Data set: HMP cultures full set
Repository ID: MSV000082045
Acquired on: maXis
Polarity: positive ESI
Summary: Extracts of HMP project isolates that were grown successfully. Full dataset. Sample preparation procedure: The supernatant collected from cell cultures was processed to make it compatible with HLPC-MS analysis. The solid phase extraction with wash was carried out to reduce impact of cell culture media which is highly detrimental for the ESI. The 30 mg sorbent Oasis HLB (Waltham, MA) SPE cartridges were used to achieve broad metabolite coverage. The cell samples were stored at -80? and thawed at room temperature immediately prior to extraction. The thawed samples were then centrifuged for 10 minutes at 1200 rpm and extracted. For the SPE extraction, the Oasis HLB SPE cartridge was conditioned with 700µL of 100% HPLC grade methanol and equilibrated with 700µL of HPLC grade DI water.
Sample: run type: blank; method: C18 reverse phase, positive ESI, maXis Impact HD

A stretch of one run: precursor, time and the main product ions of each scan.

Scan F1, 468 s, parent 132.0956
[132.0952] 32
[106.0086] 4
[97.0015] 9
[87.0926] 12
[86.0872] 100

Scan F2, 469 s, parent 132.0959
[132.0962] 51
[130.1015] 7
[110.9054] 5
[106.0063] 9
[97.0004] 8
[86.0873] 100

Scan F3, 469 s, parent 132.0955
[132.0955] 69
[116.0267] 10
[115.9537] 7
[114.0846] 8
[92.9911] 9
[87.9966] 8
[87.0901] 7
[86.0878] 100

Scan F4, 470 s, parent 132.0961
[132.0931] 13
[119.0143] 10
[118.0170] 7
[107.0015] 6
[100.0072] 8
[96.9999] 10
[92.9421] 7
[90.0461] 8
[88.9915] 14
[86.0873] 100

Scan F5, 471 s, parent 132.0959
[132.0964] 37
[112.0125] 6
[97.9949] 4
[87.0898] 10
[86.0889] 100
[86.0595] 4
[86.0297] 7

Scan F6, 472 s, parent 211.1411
[211.1414] 100
[183.1331] 5
[174.1071] 10
[166.0597] 12
[133.9662] 4
[86.0872] 7
[86.0681] 10

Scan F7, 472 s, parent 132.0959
[132.0951] 46
[121.9649] 6
[87.0908] 8
[86.1231] 3
[86.0874] 100

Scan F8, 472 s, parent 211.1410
[211.1397] 100
[184.1468] 7
[183.1400] 4
[167.1125] 8
[139.1252] 6
[138.1080] 5
[127.0807] 4
[123.0745] 8
[116.0644] 5
[98.0528] 11
[86.0850] 13
[86.0508] 8
[84.0730] 8
[81.0649] 7

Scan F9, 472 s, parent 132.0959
[132.0935] 56
[117.9527] 6
[115.9571] 4
[97.0011] 13
[86.0880] 100

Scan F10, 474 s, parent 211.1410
[211.1413] 100
[183.1436] 4
[165.1333] 5
[155.1442] 7
[146.0101] 3
[123.1034] 5
[98.0522] 8
[86.0885] 14

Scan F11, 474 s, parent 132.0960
[132.0970] 49
[121.9606] 6
[98.0010] 6
[88.9945] 11
[86.0883] 100

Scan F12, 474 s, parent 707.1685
[707.1675] 100
[695.7435] 2
[431.0824] 2
[430.0835] 3
[429.0879] 3
[374.1005] 2
[373.1001] 4
[372.0917] 2
[371.1050] 5
[357.0646] 3
[356.0724] 3
[300.0547] 2
[299.0623] 4
[297.0878] 2
[297.0672] 2
[285.0055] 3
[281.0472] 2
[223.0610] 2

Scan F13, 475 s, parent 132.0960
[132.0966] 61
[96.9987] 16
[87.0915] 3
[86.0889] 100
[84.9839] 7
[74.9274] 6

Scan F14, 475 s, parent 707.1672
[707.1685] 100
[431.0840] 2
[429.0900] 3
[374.0975] 2
[373.1007] 6
[372.0996] 3
[371.1020] 2
[357.0714] 3
[356.0714] 4
[355.0703] 2
[300.0720] 3
[299.0579] 4
[286.0089] 2
[285.0084] 2
[269.0012] 2
[225.0358] 2
[224.0634] 4
[223.0591] 3

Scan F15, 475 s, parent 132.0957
[132.0960] 49
[129.0959] 4
[116.9680] 5
[111.0153] 7
[106.0081] 5
[103.0431] 5
[86.9541] 3
[86.0889] 100
[74.9296] 5

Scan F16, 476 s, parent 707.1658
[707.1679] 100
[603.4937] 8
[447.1053] 8
[429.0827] 8
[371.0988] 10
[362.3656] 9
[361.0318] 7
[299.0609] 14
[282.0556] 7
[272.0085] 8
[228.0430] 6
[226.0346] 6
[225.0397] 9
[221.0695] 9
[219.0959] 6
[190.8977] 12
[169.0466] 10
[156.0180] 7

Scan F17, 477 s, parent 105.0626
[105.0626] 100
[103.0446] 19
[79.0441] 12

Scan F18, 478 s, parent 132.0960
[132.0972] 32
[128.9572] 7
[121.0191] 9
[97.0017] 7
[87.9959] 9
[86.0880] 100

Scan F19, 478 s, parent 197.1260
[197.1255] 100
[180.1050] 8
[169.1314] 6
[154.0617] 13
[136.0683] 10
[124.1093] 5
[124.0609] 8
[98.0533] 8
[84.0722] 9

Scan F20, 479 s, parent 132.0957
[132.0968] 32
[110.0613] 3
[107.0032] 5
[91.0549] 5
[87.0946] 5
[87.0489] 4
[86.0882] 100

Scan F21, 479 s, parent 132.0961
[132.0962] 44
[121.9588] 6
[116.0646] 6
[111.0106] 5
[106.0668] 3
[106.0067] 4
[100.0074] 5
[88.9924] 4
[87.0932] 8
[87.0453] 6
[86.0888] 100

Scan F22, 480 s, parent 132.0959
[132.0930] 36
[121.9596] 5
[87.0921] 9
[86.0881] 100

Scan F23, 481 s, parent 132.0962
[132.0964] 19
[115.9559] 4
[115.0542] 7
[100.0064] 6
[87.1024] 5
[87.0832] 5
[86.0878] 100

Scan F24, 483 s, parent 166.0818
[166.0813] 39
[149.0909] 4
[149.0709] 3
[149.0521] 4
[131.0425] 10
[124.0838] 3
[123.0384] 8
[122.1062] 3
[121.0703] 3
[120.0732] 100

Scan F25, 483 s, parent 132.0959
[132.0970] 41
[107.0053] 9
[97.0035] 9
[87.0911] 6
[86.0887] 100

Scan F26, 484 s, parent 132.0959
[132.0960] 38
[120.0142] 5
[109.0114] 4
[97.9963] 6
[97.0020] 8
[86.0877] 100

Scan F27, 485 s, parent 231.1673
[231.1679] 29
[174.0864] 3
[174.0689] 3
[132.0943] 4
[118.0775] 3
[86.0884] 100

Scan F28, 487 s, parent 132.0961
[132.0948] 23
[115.9542] 16
[113.9531] 4
[86.0890] 100
[86.0442] 8

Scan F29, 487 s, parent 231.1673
[231.1665] 16
[215.1370] 4
[200.1231] 8
[187.0945] 7
[185.1588] 6
[182.0907] 6
[156.0727] 10
[148.0862] 5
[133.9741] 7
[131.0552] 3
[86.0876] 100

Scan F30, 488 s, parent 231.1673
[231.1689] 18
[191.0954] 4
[185.8822] 5
[182.0980] 3
[171.1303] 4
[157.0795] 4
[132.1010] 5
[118.0829] 4
[116.0655] 6
[86.0884] 100

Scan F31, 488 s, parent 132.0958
[132.0947] 29
[115.9576] 4
[103.0476] 5
[97.0073] 9
[87.0934] 8
[86.0885] 100

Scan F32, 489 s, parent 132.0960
[132.0963] 32
[117.9523] 4
[114.0891] 5
[112.0087] 7
[110.0092] 11
[106.0096] 10
[86.0883] 100

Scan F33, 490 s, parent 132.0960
[132.0959] 34
[100.0074] 4
[87.0839] 6
[86.0883] 100

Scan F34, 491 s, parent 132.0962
[132.0953] 60
[130.0646] 5
[115.9551] 4
[106.0086] 5
[98.0163] 4
[87.0862] 3
[86.0883] 100

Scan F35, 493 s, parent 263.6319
[251.1545] 11
[244.1529] 23
[232.1139] 15
[228.1164] 13
[227.1106] 100
[210.1026] 39
[196.0971] 18
[171.1058] 12
[141.0474] 12
[129.0964] 19
[122.0680] 12
[110.0635] 82
[102.0516] 16
[86.0871] 31
[85.0553] 12
[85.0398] 11
[84.0362] 100
[84.0185] 14

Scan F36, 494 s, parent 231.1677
[231.1697] 31
[212.1562] 3
[190.0976] 6
[157.9331] 4
[139.0411] 3
[118.0800] 9
[117.0623] 5
[87.0896] 14
[87.0761] 6
[86.0894] 100
[86.0612] 5

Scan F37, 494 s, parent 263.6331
[255.1320] 7
[254.1577] 10
[245.1347] 12
[244.1662] 7
[229.1156] 7
[228.1112] 9
[227.1112] 66
[223.1504] 12
[205.0757] 7
[143.1111] 16
[141.0608] 11
[137.9484] 8
[113.0620] 7
[110.0636] 100
[102.0461] 28
[95.0510] 7
[86.0885] 28
[84.0348] 94

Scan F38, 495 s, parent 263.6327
[254.1483] 11
[251.1422] 23
[234.1249] 7
[232.1170] 8
[228.1074] 11
[227.1142] 47
[210.0990] 15
[209.0988] 15
[199.1185] 13
[169.0561] 11
[166.0542] 15
[113.0646] 10
[110.0645] 86
[102.0511] 16
[86.0873] 32
[85.0413] 8
[85.0200] 9
[84.0356] 100

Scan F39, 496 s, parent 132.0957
[132.0962] 49
[115.9534] 5
[97.0013] 13
[86.0878] 100
[84.0685] 5

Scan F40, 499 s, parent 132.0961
[132.0977] 43
[120.0160] 5
[103.0486] 3
[97.0002] 5
[90.0467] 3
[87.0922] 8
[86.0877] 100

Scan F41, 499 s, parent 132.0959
[132.0962] 45
[107.0067] 6
[97.0012] 9
[92.9370] 4
[88.9944] 6
[87.0882] 8
[86.0877] 100
[85.9970] 3
[85.8628] 4

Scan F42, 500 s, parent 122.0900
[122.0901] 19
[106.0645] 11
[105.0627] 100
[105.0248] 3
[104.0497] 3
[103.0473] 6
[98.9440] 3

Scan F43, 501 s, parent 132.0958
[132.0981] 49
[121.0182] 6
[120.0173] 5
[116.0563] 3
[115.0522] 5
[97.9996] 4
[97.0052] 6
[92.9381] 2
[87.0180] 3
[86.0873] 100

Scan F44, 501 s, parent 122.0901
[122.0891] 21
[106.0665] 10
[105.0622] 100
[103.0491] 3
[81.0236] 3

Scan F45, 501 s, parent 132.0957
[132.0946] 38
[121.0178] 13
[110.0104] 8
[86.0889] 100

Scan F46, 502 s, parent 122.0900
[122.0887] 31
[105.0913] 3
[105.0617] 100
[103.0470] 12
[95.0434] 5
[79.0458] 3

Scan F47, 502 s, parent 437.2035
[399.3460] 5
[318.8160] 6
[305.1230] 4
[267.1100] 4
[267.0791] 4
[211.1504] 9
[207.1091] 19
[204.1032] 10
[203.0981] 100
[185.0854] 5
[179.0929] 4
[178.0875] 5
[176.0940] 5
[173.0520] 7
[166.0477] 6
[142.9297] 6
[136.0702] 17
[130.0892] 6

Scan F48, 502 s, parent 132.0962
[132.0956] 40
[117.9546] 9
[104.0973] 5
[96.9995] 6
[87.0896] 4
[87.0477] 6
[86.0874] 100

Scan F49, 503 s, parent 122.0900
[122.0918] 22
[120.0402] 4
[107.0538] 5
[106.0586] 5
[105.0626] 100
[101.0618] 4
[79.0466] 8

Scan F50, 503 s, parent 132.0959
[132.0966] 23
[109.0145] 6
[98.0064] 8
[87.0920] 5
[86.0874] 100

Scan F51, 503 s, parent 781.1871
[781.1863] 100
[504.0810] 4
[447.1171] 6
[431.0868] 5
[429.0829] 8
[373.1009] 12
[372.1010] 6
[371.0975] 8
[356.0668] 4
[355.0684] 10
[301.0619] 4
[300.0656] 7
[299.0574] 5
[298.0795] 5
[285.0130] 6
[226.0429] 6
[225.0404] 7
[223.0630] 8

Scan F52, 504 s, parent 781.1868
[781.1862] 100
[446.1196] 3
[431.0901] 4
[430.0856] 4
[374.1020] 3
[373.0970] 8
[372.1010] 7
[371.0961] 7
[361.0237] 4
[357.0614] 6
[356.0646] 3
[355.0665] 4
[300.0628] 5
[299.0587] 9
[285.0119] 5
[227.0342] 3
[225.0419] 4
[223.0601] 4

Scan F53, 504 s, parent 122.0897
[122.0915] 21
[106.0659] 3
[105.0630] 100
[103.0438] 2
[98.9316] 3
[94.0541] 2
[80.0435] 6
[77.0305] 2

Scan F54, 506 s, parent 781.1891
[781.1880] 100
[723.0156] 14
[568.0041] 11
[446.1287] 14
[429.0851] 13
[384.7363] 10
[371.1049] 25
[356.0713] 12
[339.9113] 12
[298.0820] 16
[285.0076] 10
[248.8485] 13
[227.0389] 13
[224.0635] 11
[208.8667] 10
[185.8826] 15
[155.0573] 11
[75.0353] 11

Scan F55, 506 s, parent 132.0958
[132.0959] 56
[121.9539] 3
[121.0048] 6
[110.0001] 4
[88.9953] 7
[87.0896] 7
[86.0891] 100

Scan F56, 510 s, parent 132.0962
[132.0972] 40
[110.0051] 2
[97.9996] 4
[97.0019] 3
[87.0916] 6
[86.0880] 100

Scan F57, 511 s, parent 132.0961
[132.0986] 22
[109.0113] 7
[100.0059] 12
[86.0886] 100

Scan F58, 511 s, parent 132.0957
[132.0943] 50
[121.9680] 9
[115.9430] 4
[99.9991] 9
[97.0049] 5
[87.0932] 10
[86.0869] 100
[84.9310] 4

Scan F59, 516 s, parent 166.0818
[149.0551] 5
[125.0743] 3
[124.0792] 12
[121.0792] 6
[120.0734] 100
[120.0193] 3
[103.0485] 6
[83.0514] 2

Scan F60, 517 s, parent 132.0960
[132.0963] 50
[121.9609] 5
[98.0009] 6
[97.0052] 6
[87.0877] 11
[86.0880] 100
